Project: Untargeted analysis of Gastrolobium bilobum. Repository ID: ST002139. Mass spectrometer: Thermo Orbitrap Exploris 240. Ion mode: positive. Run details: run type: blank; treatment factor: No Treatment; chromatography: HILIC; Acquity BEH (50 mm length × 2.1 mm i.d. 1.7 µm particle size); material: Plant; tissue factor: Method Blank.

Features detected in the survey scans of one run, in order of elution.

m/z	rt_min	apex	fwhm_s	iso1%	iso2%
67.042	2.55	1.4e6	2	-	-
56.049	2.55	1.2e6	2	-	-
80.037	2.55	9.3e5	2	-	-
95.060	2.55	5.4e5	2	-	-
88.112	2.55	4.7e5	2	-	-
82.052	2.55	2.9e5	2	9	-
115.123	2.55	2.0e5	9	-	-
162.008	2.55	5.8e4	11	-	-
146.980	2.55	1.7e6	12	-	-
83.060	2.55	1.1e6	3	-	-
90.091	2.55	3.0e5	2	-	-
58.065	2.55	3.9e4	3	-	-
328.915	2.56	1.3e5	4	-	-
133.079	2.56	8.5e4	8	-	-
304.893	2.56	6.4e4	3	-	-
88.076	2.56	1.1e6	1	-	-
83.060	2.56	8.9e5	1	-	-
66.034	2.56	3.2e5	1	-	-
60.064	2.56	3.3e5	0	-	-
355.876	2.56	8.5e4	4	-	-
70.065	2.56	2.6e5	3	-	-
81.046	2.56	7.6e4	3	-	-
242.284	2.57	5.5e4	1	-	-
95.060	2.57	4.6e5	2	-	-
82.052	2.57	2.3e5	1	-	-
280.993	2.57	4.6e4	5	-	-
88.076	2.57	1.2e6	1	-	-
80.037	2.57	8.3e5	1	-	-
69.045	2.58	8.3e5	1	-	-
64.016	2.58	1.5e6	1	-	-
125.986	2.58	6.0e5	1	-	-
160.181	2.58	1.2e5	7	-	-
118.123	2.58	2.2e5	3	-	-
84.960	2.58	4.7e4	1	-	-
67.042	2.58	1.3e6	3	-	-
66.034	2.58	3.2e5	2	-	-
80.037	2.59	8.3e5	4	-	-
64.016	2.59	1.6e6	2	-	-
88.076	2.59	1.2e6	1	-	-
88.112	2.59	4.2e5	2	-	-
120.102	2.60	4.1e5	3	-	-
124.087	2.60	3.9e5	1	-	-
108.068	2.60	9.2e4	6	-	-
84.960	2.60	6.9e4	2	-	-
81.046	2.60	8.1e4	3	-	-
125.986	2.60	8.7e5	1	-	-
105.954	2.60	5.3e4	1	-	-
83.060	2.61	7.8e5	1	-	-
66.034	2.61	2.7e5	0	-	-
88.076	2.61	1.2e6	1	-	-
69.045	2.61	8.7e5	1	-	-
95.060	2.61	4.8e5	2	-	-
90.091	2.61	3.3e5	3	-	-
72.081	2.61	1.5e5	22	-	-
167.016	2.61	3.9e4	2	-	-
56.049	2.61	1.1e6	3	-	-
113.107	2.61	1.9e5	3	-	-
179.035	2.61	5.4e4	12	-	-
126.990	2.61	4.2e4	8	-	-
58.065	2.61	4.2e4	6	-	-
88.112	2.61	4.3e5	3	-	-
66.034	2.61	2.9e5	2	-	-
185.023	2.61	2.1e5	12	-	-
102.128	2.62	8.0e5	3	-	-
60.064	2.62	3.5e5	2	-	-
227.030	2.62	3.8e4	5	-	-
70.065	2.62	2.4e5	1	7	-
76.076	2.62	1.9e5	2	-	-
118.086	2.62	1.4e6	1	-	-
82.053	2.62	2.5e5	3	-	-
88.076	2.62	1.2e6	1	-	-
67.042	2.62	1.2e6	2	-	-
56.049	2.62	1.1e6	1	-	-
55.042	2.62	5.2e5	1	-	-
120.102	2.62	4.4e5	1	-	-
312.943	2.62	1.7e5	22	12	-
168.016	2.62	1.6e5	12	-	-
184.028	2.62	1.4e5	13	-	-
105.954	2.62	5.6e4	2	-	-
64.016	2.63	1.5e6	1	-	-
60.044	2.63	1.4e6	1	-	-
90.091	2.63	3.0e5	1	-	-
255.944	2.63	2.5e5	10	-	-
193.974	2.63	1.7e5	17	-	-
117.139	2.63	4.5e4	8	-	-
118.123	2.63	2.3e5	2	-	-
124.087	2.63	3.5e5	3	-	-
296.971	2.63	1.5e5	9	-	-
95.060	2.63	3.9e5	2	-	-
401.874	2.63	8.9e4	10	-	-
69.045	2.64	7.6e5	1	-	-
412.862	2.64	4.4e4	3	-	-
60.044	2.64	1.3e6	1	-	-
88.076	2.64	1.3e6	1	-	-
83.060	2.64	7.3e5	1	-	-
273.955	2.64	6.2e4	8	-	-
208.039	2.64	1.9e5	11	-	-
271.916	2.64	1.9e5	24	-	-
323.932	2.64	9.1e4	10	-	-
64.016	2.65	1.5e6	3	-	-
125.986	2.65	1.0e6	5	-	-
55.042	2.65	4.8e5	2	-	-
442.901	2.65	4.2e4	6	-	-
56.049	2.65	1.0e6	2	-	-
80.037	2.65	7.4e5	1	5	-
385.902	2.65	7.9e4	7	-	-
61.040	2.65	9.5e4	12	-	-
118.123	2.66	2.4e5	3	-	-
60.064	2.66	2.5e5	1	-	-
84.960	2.66	8.4e4	3	-	-
88.076	2.66	1.3e6	1	-	-
88.112	2.66	4.0e5	1	-	-
55.037	2.66	3.1e5	2	-	-
428.835	2.66	5.3e4	11	-	-
105.954	2.66	4.2e4	5	-	-
120.102	2.67	4.5e5	2	-	-
95.060	2.67	3.8e5	1	-	-
70.065	2.67	2.0e5	7	-	-
76.076	2.67	2.0e5	1	6	-
282.905	2.67	1.3e5	12	-	-
69.045	2.67	8.2e5	1	-	-
80.037	2.67	7.0e5	3	-	-
102.128	2.67	6.2e5	4	-	-
55.042	2.67	4.9e5	1	-	-
82.052	2.67	2.2e5	2	-	-
152.947	2.67	1.2e5	16	-	-
95.060	2.68	3.3e5	1	-	-
79.029	2.68	1.5e5	5	-	-
143.997	2.68	2.6e5	15	-	-
220.934	2.68	1.0e5	19	-	-
171.006	2.68	7.1e4	10	-	-
88.112	2.68	4.0e5	2	-	-
115.123	2.68	1.3e5	2	-	-
201.241	2.68	4.9e4	19	-	-
60.044	2.69	1.6e6	2	-	-
83.060	2.69	7.7e5	1	-	-
118.123	2.69	2.4e5	1	-	-
67.042	2.69	1.0e6	1	-	-
66.034	2.69	2.3e5	3	-	-
82.052	2.69	1.9e5	1	-	-
339.904	2.69	1.1e5	23	-	-
288.921	2.69	4.6e4	19	-	-
350.892	2.69	7.2e4	11	-	-
469.861	2.69	4.7e4	9	-	-
89.107	2.69	4.5e4	8	-	-
88.076	2.70	1.3e6	2	-	-
90.091	2.70	3.4e5	2	-	-
118.123	2.70	2.2e5	1	-	-
56.049	2.70	8.4e5	1	-	-
55.037	2.70	2.4e5	1	-	-
67.042	2.70	8.9e5	1	-	-
83.060	2.70	7.0e5	3	-	-
84.960	2.70	7.5e4	6	-	-
125.986	2.71	7.6e5	2	-	-
66.034	2.71	2.4e5	3	-	-
56.049	2.72	8.5e5	1	-	-
60.044	2.72	1.7e6	1	-	-
76.076	2.72	2.2e5	1	-	-
114.128	2.72	5.5e4	25	-	-
105.954	2.72	4.2e4	5	-	-
83.060	2.72	5.9e5	2	-	-
55.042	2.72	4.0e5	1	-	-
82.052	2.72	1.7e5	2	-	-
79.029	2.72	1.4e5	7	-	-
175.096	2.72	3.9e4	6	-	-
144.982	2.73	2.2e6	1	-	-
88.076	2.73	1.3e6	1	-	-
67.042	2.73	9.5e5	1	-	-
69.045	2.73	9.0e5	4	-	-
56.049	2.73	8.3e5	1	-	-
80.037	2.73	5.9e5	4	-	-
102.128	2.73	5.3e5	1	-	-
90.091	2.73	3.1e5	2	-	-
115.123	2.73	1.4e5	27	-	-
81.046	2.73	5.5e4	5	-	-
88.112	2.73	3.6e5	4	-	-
118.123	2.73	2.5e5	1	-	-
95.060	2.73	2.4e5	1	-	-
366.865	2.73	7.2e4	23	-	-
144.982	2.73	2.1e6	1	-	-
64.016	2.73	1.2e6	0	-	-
146.980	2.73	1.1e6	7	-	-
67.042	2.74	8.2e5	1	-	-
69.045	2.74	7.1e5	1	-	-
82.053	2.74	1.6e5	9	-	-
88.076	2.74	1.2e6	1	-	-
60.044	2.75	1.4e6	1	-	-
118.123	2.76	2.4e5	1	-	-
64.016	2.76	1.3e6	1	-	-
56.049	2.76	7.9e5	4	-	-
55.042	2.76	4.1e5	1	-	-
55.037	2.76	2.4e5	1	-	-
104.071	2.76	7.0e4	13	-	-
144.982	2.76	2.0e6	1	-	-
88.076	2.76	1.3e6	1	-	-
102.128	2.76	4.9e5	3	-	-
120.102	2.76	4.6e5	11	-	-
90.091	2.76	3.3e5	1	-	-
69.045	2.76	8.6e5	1	-	-
124.087	2.76	2.9e5	3	-	-
298.877	2.77	9.7e4	24	-	-
66.034	2.77	1.9e5	1	-	-
60.044	2.77	1.8e6	1	-	-
88.076	2.77	1.3e6	1	-	-
75.100	2.77	3.9e5	7	-	-
88.112	2.77	3.2e5	4	-	-
133.079	2.77	1.1e5	14	-	-
67.042	2.78	7.6e5	2	-	-
55.042	2.78	3.3e5	3	-	-
66.034	2.78	1.8e5	1	-	-
144.982	2.78	1.8e6	1	-	-
60.044	2.78	1.5e6	1	-	-
90.091	2.78	3.1e5	3	-	-
76.076	2.78	1.8e5	1	7	-
88.076	2.79	1.3e6	4	-	-
67.042	2.79	7.8e5	5	-	-
124.087	2.79	2.5e5	1	-	-
118.123	2.79	2.4e5	3	-	-
55.037	2.79	2.0e5	1	-	-
144.982	2.81	1.7e6	1	-	-
102.128	2.81	4.6e5	2	-	-
165.131	2.81	5.5e4	1	-	-
76.076	2.82	2.1e5	3	-	-
124.087	2.82	2.3e5	1	-	-
66.034	2.82	1.7e5	1	-	-
56.049	2.82	6.1e5	1	-	-
60.044	2.82	1.5e6	1	-	-
118.123	2.83	2.1e5	1	-	-
102.128	2.83	4.3e5	3	-	-
417.847	2.83	5.7e4	21	-	-
84.960	2.83	3.9e4	5	-	-
60.044	2.84	1.6e6	1	-	-
144.982	2.84	1.8e6	2	-	-
64.016	2.84	1.1e6	3	-	-
56.049	2.84	6.1e5	1	-	-
125.986	2.84	4.7e5	2	-	-
88.112	2.84	3.1e5	2	-	-
76.076	2.84	2.1e5	3	-	-
175.090	2.84	8.1e4	26	-	-
90.091	2.84	3.1e5	2	-	-
55.042	2.85	2.7e5	2	-	-
147.993	2.85	4.3e4	5	-	-
144.982	2.86	1.9e6	1	-	-
90.091	2.86	2.8e5	2	-	-
190.979	2.86	3.7e4	13	-	-
67.042	2.86	6.5e5	2	-	-
88.076	2.87	1.3e6	1	-	-
133.079	2.87	1.2e5	8	-	-
61.040	2.87	1.2e5	6	-	-
144.982	2.88	1.9e6	2	-	-
105.954	2.88	4.3e4	17	-	-
139.963	2.88	3.9e4	9	-	-
64.016	2.88	9.3e5	4	-	-
60.044	2.88	1.5e6	1	-	-
146.980	2.88	9.9e5	4	-	-
88.112	2.88	2.8e5	2	-	-
58.065	2.88	3.9e4	1	-	-
326.268	2.89	8.9e4	18	-	-
163.133	2.89	1.8e5	20	-	-
124.087	2.90	2.2e5	2	-	-
88.112	2.90	2.8e5	1	-	-
69.045	2.90	8.5e5	9	-	-
90.091	2.90	3.2e5	2	-	-
76.076	2.90	2.1e5	2	-	-
60.044	2.91	1.5e6	1	-	-
58.065	2.91	3.8e4	5	-	-
144.982	2.91	2.0e6	1	-	-
90.091	2.91	2.7e5	0	-	-
67.042	2.91	5.7e5	1	-	-
56.049	2.91	5.6e5	1	-	-
55.042	2.91	2.5e5	2	-	-
159.969	2.91	2.0e5	17	-	-
180.990	2.91	1.8e5	25	-	-
200.000	2.91	1.0e5	19	-	-
88.076	2.92	1.4e6	3	-	-
70.065	2.92	1.1e5	11	-	-
146.980	2.92	1.0e6	1	-	-
75.100	2.92	3.3e5	3	-	-
60.044	2.93	1.6e6	3	-	-
338.342	2.93	4.0e4	19	-	-
76.076	2.93	2.4e5	1	-	-
180.159	2.93	5.6e4	16	-	-
56.049	2.93	6.0e5	1	-	-
120.102	2.93	5.5e5	4	-	-
141.959	2.93	4.9e5	25	4	-
102.128	2.93	4.2e5	9	-	-
66.034	2.93	1.8e5	7	-	-
90.091	2.93	3.2e5	2	-	-
198.185	2.93	4.0e4	25	-	-
200.164	2.94	3.8e4	16	-	-
124.087	2.94	2.4e5	3	-	-
104.107	2.94	6.3e4	8	-	-
118.086	2.94	1.9e6	22	-	-
88.076	2.94	1.5e6	1	-	-
55.042	2.94	2.8e5	2	-	-
88.112	2.95	3.3e5	2	-	-
56.049	2.95	6.1e5	1	-	-
130.159	2.95	9.0e4	50	-	-
90.091	2.95	3.1e5	3	-	-
200.996	2.95	1.2e5	19	-	-
104.107	2.95	6.7e4	5	-	-
204.089	2.95	6.6e4	39	-	-
117.066	2.95	3.7e4	12	-	-
61.040	2.95	1.6e5	5	-	-
287.889	2.95	7.9e4	17	-	-
398.326	2.95	6.6e4	33	-	-
146.980	2.96	1.1e6	2	-	-
67.042	2.96	6.4e5	3	-	-
203.086	2.96	3.1e5	65	-	-
104.071	2.96	8.7e4	22	-	-
306.264	2.96	1.6e5	51	-	-
133.079	2.96	1.1e5	2	-	-
69.045	2.96	1.1e6	13	-	-
120.102	2.96	6.1e5	3	-	-
414.321	2.96	6.7e4	15	-	-
62.060	2.96	5.4e4	17	-	-
64.016	2.97	1.0e6	1	-	-
124.087	2.97	2.4e5	1	-	-
126.136	2.97	8.1e4	41	-	-
188.129	2.97	4.6e4	21	-	-
88.076	2.97	1.5e6	1	-	-
371.299	2.97	8.3e4	36	-	-
188.164	2.97	5.7e4	17	-	-
56.049	2.97	6.5e5	1	-	-
76.076	2.97	2.9e5	3	5	-
66.034	2.97	1.7e5	2	-	-
239.128	2.97	3.8e4	12	-	-
61.040	2.97	1.7e5	3	-	-
275.277	2.97	4.7e4	18	-	-
195.993	2.97	4.4e4	18	-	-
307.267	2.97	3.9e4	15	-	-
328.915	2.98	1.7e5	19	17	-
60.044	2.98	1.6e6	1	-	-
146.980	2.98	1.1e6	1	-	-
246.243	2.98	7.8e4	21	-	-
210.112	2.98	3.9e4	15	-	-
165.131	2.98	6.7e4	2	-	-
214.180	2.98	5.7e4	23	-	-
67.042	2.98	6.6e5	1	-	-
66.034	2.98	1.8e5	1	-	-
148.097	2.98	9.9e4	28	-	-
309.227	2.99	7.8e4	15	-	-
196.170	2.99	7.8e4	27	-	-
114.091	2.99	7.7e4	23	-	-
210.134	2.99	7.0e4	19	-	-
244.191	2.99	7.0e4	20	-	-
240.144	2.99	4.6e4	10	-	-
175.096	2.99	4.1e4	10	-	-
60.044	2.99	1.5e6	3	-	-
146.980	2.99	1.2e6	3	-	-
120.102	2.99	6.2e5	1	7	-
118.123	2.99	3.4e5	13	-	-
90.091	2.99	3.2e5	1	-	-
76.076	2.99	3.1e5	2	-	-
119.090	2.99	1.2e5	34	-	-
172.133	2.99	7.3e4	20	-	-
97.076	2.99	6.4e4	30	-	-
166.107	2.99	5.1e4	20	-	-
222.112	2.99	4.0e4	22	-	-
81.045	2.99	1.8e6	1	-	-
55.042	2.99	3.1e5	2	-	-
370.295	3.00	3.3e5	40	-	-
168.123	3.00	1.9e5	16	-	-
145.985	3.00	1.1e5	22	-	-
254.160	3.00	5.6e4	15	-	-
314.850	3.00	5.2e4	16	-	-
216.160	3.00	3.9e4	12	-	-
118.086	3.00	1.8e6	9	-	-
88.076	3.00	1.5e6	1	-	-
195.123	3.00	7.9e5	38	11	-
88.112	3.00	3.8e5	3	-	-
95.060	3.00	2.0e5	3	-	-
196.154	3.00	9.7e4	17	-	-
228.232	3.00	6.0e4	23	-	-
70.048	3.00	4.5e4	11	-	-
100.114	3.00	3.8e4	5	-	-
56.049	3.00	7.1e5	1	-	-
124.087	3.00	2.9e5	2	-	-
227.175	3.00	1.9e5	54	-	-
273.254	3.00	6.7e4	12	-	-
67.042	3.01	7.7e5	2	-	-
56.049	3.01	7.5e5	1	-	-
95.060	3.01	2.3e5	1	-	-
120.102	3.02	6.0e5	4	-	-
76.076	3.02	2.7e5	1	-	-
228.196	3.02	2.3e5	43	-	-
173.078	3.02	9.2e4	24	-	-
326.254	3.02	8.9e4	19	-	-
151.096	3.02	2.6e5	21	-	-
251.185	3.02	5.8e4	22	-	-
289.237	3.02	9.6e4	44	-	-
66.034	3.02	2.3e5	3	-	-
60.064	3.03	2.4e5	2	-	-
212.149	3.03	2.1e5	19	-	-
58.065	3.03	4.1e4	5	-	-
88.076	3.03	1.5e6	2	-	-
56.049	3.03	7.9e5	1	-	-
88.112	3.03	3.9e5	4	-	-
55.042	3.03	3.8e5	2	-	-
61.040	3.03	1.5e5	1	-	-
